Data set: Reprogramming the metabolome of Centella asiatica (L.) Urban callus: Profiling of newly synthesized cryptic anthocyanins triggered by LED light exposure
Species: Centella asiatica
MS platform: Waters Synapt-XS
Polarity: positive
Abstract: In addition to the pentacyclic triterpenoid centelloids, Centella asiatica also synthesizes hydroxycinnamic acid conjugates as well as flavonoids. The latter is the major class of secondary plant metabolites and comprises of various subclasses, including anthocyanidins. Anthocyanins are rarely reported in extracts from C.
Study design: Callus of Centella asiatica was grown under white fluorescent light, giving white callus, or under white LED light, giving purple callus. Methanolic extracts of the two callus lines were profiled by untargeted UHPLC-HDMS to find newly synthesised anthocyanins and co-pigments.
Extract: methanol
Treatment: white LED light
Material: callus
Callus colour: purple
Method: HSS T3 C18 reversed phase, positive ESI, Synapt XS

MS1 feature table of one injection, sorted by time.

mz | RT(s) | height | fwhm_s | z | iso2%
395.170 | 643 | 3.3e3 | 3 | 1 | -
538.190 | 643 | 1.6e3 | 2 | 1 | -
231.123 | 643 | 1.3e3 | 3 | - | -
359.145 | 643 | 7.4e2 | 3 | 1 | -
847.341 | 643 | 1.5e3 | 2 | 1 | 12
842.385 | 643 | 9.7e2 | 2 | 1 | 14
387.142 | 645 | 8.2e3 | 3 | 1 | 5
369.131 | 645 | 2.6e3 | 3 | 1 | 6
429.212 | 645 | 6.4e3 | 2 | - | -
424.256 | 645 | 2.9e3 | 2 | 1 | 5
577.245 | 648 | 3.1e3 | 3 | 1 | -
387.143 | 649 | 6.1e3 | 3 | - | -
369.130 | 649 | 4.6e3 | 3 | 1 | 4
531.201 | 649 | 1.8e3 | 3 | 1 | 5
351.119 | 649 | 1.2e3 | 2 | 1 | -
541.276 | 653 | 8.1e2 | 3 | - | -
351.118 | 653 | 8.6e2 | 3 | - | -
545.217 | 653 | 8.1e2 | 3 | - | -
577.244 | 653 | 9.8e2 | 2 | - | -
725.273 | 656 | 7.8e2 | 3 | 1 | 11
325.258 | 660 | 2.8e3 | 3 | 1 | 5
631.225 | 661 | 9.7e2 | 2 | 1 | 6
177.071 | 662 | 1.0e3 | 3 | - | -
388.222 | 667 | 1.6e3 | 3 | 1 | 6
293.164 | 673 | 1.2e3 | 2 | - | -
561.192 | 675 | 1.2e3 | 3 | 1 | 10
579.204 | 675 | 4.4e3 | 3 | 1 | 7
543.179 | 675 | 1.1e3 | 3 | 1 | -
443.231 | 681 | 1.7e3 | 3 | 1 | 6
279.119 | 681 | 1.5e3 | 20 | - | -
443.229 | 682 | 1.8e3 | 2 | 1 | 5
264.256 | 688 | 1.1e3 | 2 | 1 | -
219.195 | 689 | 1.0e3 | 2 | - | -
483.228 | 701 | 1.1e3 | 2 | 1 | 7
432.282 | 703 | 2.7e3 | 5 | 1 | 9
311.250 | 703 | 1.5e3 | 3 | - | -
226.201 | 711 | 1.3e3 | 2 | - | -
244.213 | 711 | 1.1e3 | 2 | 1 | -
425.218 | 713 | 2.8e3 | 2 | 1 | 6
420.262 | 713 | 2.1e3 | 2 | 1 | 5
615.262 | 714 | 7.3e2 | 2 | 1 | 10
471.299 | 722 | 8.1e2 | 5 | 1 | -
353.262 | 724 | 9.1e2 | 3 | 1 | -
557.309 | 725 | 1.0e3 | 3 | - | -
535.325 | 725 | 9.8e2 | 2 | 1 | -
535.324 | 730 | 1.2e3 | 3 | - | -
557.308 | 730 | 1.2e3 | 3 | 1 | 10
246.175 | 730 | 9.5e2 | 4 | - | -
228.217 | 760 | 1.1e3 | 4 | - | -
242.306 | 762 | 8.8e3 | 3 | 1 | -
343.326 | 767 | 2.5e3 | 2 | 1 | -
279.119 | 768 | 2.5e3 | 7 | - | -
158.168 | 769 | 1.1e4 | 2 | 1 | -
316.313 | 769 | 2.0e3 | 3 | 1 | -
199.199 | 769 | 9.1e2 | 3 | - | -
298.301 | 775 | 7.4e2 | 2 | 1 | -
316.313 | 775 | 4.3e4 | 2 | 1 | 2
225.217 | 779 | 9.6e2 | 3 | 1 | -
298.301 | 787 | 1.2e4 | 2 | 1 | 3
280.289 | 787 | 5.6e3 | 2 | 1 | -
318.329 | 789 | 2.9e4 | 2 | 1 | 2
300.316 | 802 | 1.2e3 | 2 | - | -
342.331 | 807 | 1.3e3 | 2 | - | -
304.328 | 808 | 7.8e3 | 2 | 1 | -
256.323 | 808 | 1.2e3 | 3 | 1 | -
302.332 | 811 | 5.7e3 | 2 | 1 | -
210.114 | 813 | 8.6e2 | 2 | - | -
398.279 | 817 | 1.2e3 | 3 | 1 | -
376.295 | 817 | 1.1e3 | 3 | 1 | -
371.361 | 823 | 1.2e3 | 3 | 1 | -
335.249 | 832 | 2.1e3 | 2 | 1 | 11
295.253 | 832 | 1.0e3 | 3 | 1 | -
402.395 | 837 | 1.5e3 | 2 | 1 | -
242.144 | 839 | 7.8e2 | 5 | - | -
335.247 | 840 | 9.2e2 | 3 | 1 | -
332.361 | 841 | 3.7e3 | 2 | 1 | -
293.236 | 847 | 9.0e2 | 2 | - | -
354.298 | 850 | 1.1e3 | 1 | - | -
398.324 | 854 | 2.1e3 | 2 | 1 | -
455.306 | 854 | 7.9e2 | 3 | 1 | -
376.340 | 854 | 1.2e3 | 2 | 1 | -
701.436 | 854 | 7.3e2 | 2 | 1 | 16
442.353 | 855 | 1.7e3 | 2 | 1 | -
420.370 | 855 | 1.0e3 | 2 | 1 | -
326.408 | 856 | 3.2e3 | 2 | 1 | 3
541.312 | 856 | 4.2e3 | 2 | 1 | 5
536.355 | 856 | 1.9e3 | 3 | 1 | 8
486.384 | 857 | 9.0e2 | 2 | 1 | -
464.401 | 857 | 8.6e2 | 2 | 1 | -
311.249 | 858 | 1.2e3 | 2 | 1 | -
293.238 | 858 | 1.7e3 | 2 | 1 | -
200.218 | 865 | 1.6e3 | 2 | - | -
241.250 | 866 | 8.8e2 | 2 | - | -
520.388 | 867 | 2.0e3 | 2 | 1 | -
359.273 | 870 | 8.3e2 | 9 | - | -
354.317 | 871 | 8.3e2 | 10 | 1 | -
333.233 | 871 | 2.4e3 | 2 | 1 | -
457.317 | 875 | 8.6e2 | 2 | 1 | -
543.328 | 876 | 1.8e3 | 2 | 1 | 7
520.387 | 876 | 1.5e3 | 3 | - | -
538.371 | 876 | 7.3e2 | 2 | 1 | -
439.292 | 879 | 9.4e2 | 2 | 1 | -
398.260 | 879 | 1.1e3 | 2 | 1 | -
279.257 | 884 | 1.6e3 | 1 | - | -
333.233 | 885 | 1.6e3 | 2 | 1 | -
204.158 | 889 | 1.5e3 | 2 | - | -
496.385 | 897 | 3.6e3 | 3 | 1 | -
359.273 | 900 | 7.7e2 | 10 | - | -
317.237 | 900 | 2.9e3 | 2 | 1 | -
295.253 | 900 | 9.5e3 | 2 | 1 | -
277.242 | 900 | 2.9e3 | 2 | 1 | -
358.268 | 900 | 7.5e2 | 3 | - | -
522.402 | 902 | 9.5e2 | 3 | 1 | -
354.317 | 905 | 7.6e2 | 58 | 1 | -
426.357 | 909 | 9.7e2 | 3 | 1 | -
421.271 | 910 | 2.4e3 | 2 | - | -
399.288 | 910 | 1.8e3 | 2 | 1 | 3
633.929 | 912 | 7.6e2 | 2 | 2 | -
609.437 | 912 | 7.3e2 | 2 | 1 | -
611.913 | 912 | 9.4e2 | 3 | 2 | -
367.260 | 913 | 1.3e3 | 4 | 1 | -
589.899 | 913 | 1.1e3 | 3 | 2 | -
565.405 | 913 | 8.6e2 | 3 | 1 | -
567.884 | 913 | 1.3e3 | 2 | 2 | -
587.421 | 913 | 7.4e2 | 3 | 2 | -
345.277 | 913 | 1.1e3 | 4 | 1 | -
545.869 | 914 | 1.4e3 | 3 | 2 | -
523.852 | 914 | 1.2e3 | 3 | 2 | -
301.166 | 917 | 3.7e3 | 3 | 1 | -
205.104 | 918 | 3.3e3 | 2 | 1 | -
149.037 | 918 | 1.8e3 | 3 | - | -
279.186 | 918 | 4.7e4 | 2 | 1 | 2
342.199 | 918 | 2.7e3 | 3 | 1 | -
576.560 | 919 | 8.0e2 | 36 | - | -
709.543 | 920 | 8.3e2 | 22 | - | -
247.189 | 928 | 4.6e3 | 88 | - | -
226.180 | 931 | 3.2e3 | 2 | 1 | -
324.320 | 936 | 4.5e3 | 2 | 1 | -
527.353 | 937 | 9.6e2 | 2 | - | -
375.285 | 938 | 9.6e2 | 3 | 1 | -
419.316 | 939 | 1.1e3 | 3 | 1 | -
463.347 | 939 | 9.0e2 | 3 | 1 | 12
359.274 | 941 | 1.1e3 | 36 | - | -
709.542 | 943 | 9.5e2 | 26 | - | -
270.303 | 945 | 1.8e3 | 2 | 1 | -
279.185 | 948 | 9.0e2 | 23 | - | -
599.558 | 949 | 1.2e3 | 18 | - | -
576.559 | 949 | 1.5e3 | 18 | 1 | -
556.493 | 950 | 8.2e2 | 5 | - | -
424.402 | 951 | 9.3e2 | 5 | - | -
512.462 | 951 | 1.4e3 | 4 | 1 | -
468.432 | 951 | 1.2e3 | 5 | - | -
575.556 | 952 | 3.9e3 | 18 | - | -
300.316 | 954 | 2.6e3 | 2 | 1 | -
952.658 | 954 | 9.9e2 | 3 | 1 | 14
908.634 | 955 | 1.2e3 | 3 | 1 | -
820.576 | 955 | 7.6e2 | 3 | - | -
319.313 | 956 | 1.1e3 | 2 | 1 | -
424.401 | 956 | 7.8e2 | 3 | - | -
363.343 | 956 | 1.1e3 | 3 | 1 | -
468.433 | 956 | 8.0e2 | 1 | 1 | 8
280.122 | 957 | 7.5e2 | 12 | - | -
279.119 | 958 | 3.8e3 | 7 | - | -
251.069 | 958 | 1.9e3 | 2 | - | -
292.100 | 958 | 1.7e3 | 2 | 1 | -
166.113 | 960 | 8.1e2 | 26 | - | -
267.292 | 960 | 9.6e2 | 19 | - | -
326.333 | 964 | 2.5e3 | 2 | - | -
226.033 | 1079 | 3.8e3 | 1 | - | -
359.272 | 1079 | 1.2e3 | 1 | - | -
247.189 | 1079 | 2.4e5 | 1 | 1 | 1
165.128 | 1079 | 1.4e4 | 1 | 1 | -
226.971 | 1079 | 4.2e3 | 1 | - | -
289.204 | 1079 | 3.8e3 | 1 | - | -
206.159 | 1079 | 2.6e3 | 1 | - | -
432.207 | 1079 | 2.2e3 | 1 | 1 | 43
330.233 | 1079 | 1.4e3 | 1 | - | -
364.279 | 1079 | 1.4e3 | 1 | - | -
352.144 | 1079 | 9.3e2 | 1 | - | -
353.252 | 1079 | 8.2e2 | 1 | - | -
370.279 | 1079 | 5.0e3 | 1 | 1 | 3
288.219 | 1079 | 3.8e3 | 1 | - | -
230.161 | 1079 | 3.5e3 | 1 | - | -
183.141 | 1079 | 2.4e3 | 1 | - | -
265.200 | 1079 | 2.1e3 | 1 | - | -
709.540 | 1079 | 8.0e2 | 2 | 1 | 35
271.191 | 1079 | 7.6e2 | 1 | - | -
312.220 | 1079 | 7.4e2 | 1 | - | -
224.171 | 1079 | 6.7e3 | 1 | - | -
207.144 | 1079 | 1.3e3 | 1 | - | -
166.113 | 1079 | 9.2e2 | 2 | - | -
276.216 | 1079 | 8.4e2 | 1 | - | -
226.033 | 1080 | 2.1e3 | 2 | 1 | 67
167.027 | 1080 | 2.0e3 | 2 | 1 | -
185.002 | 1080 | 1.8e3 | 2 | - | -
575.554 | 1080 | 1.5e3 | 2 | 1 | 7
151.048 | 1080 | 1.1e3 | 2 | 1 | -
208.058 | 1080 | 1.9e3 | 2 | - | -
279.119 | 1088 | 2.1e3 | 3 | 1 | -
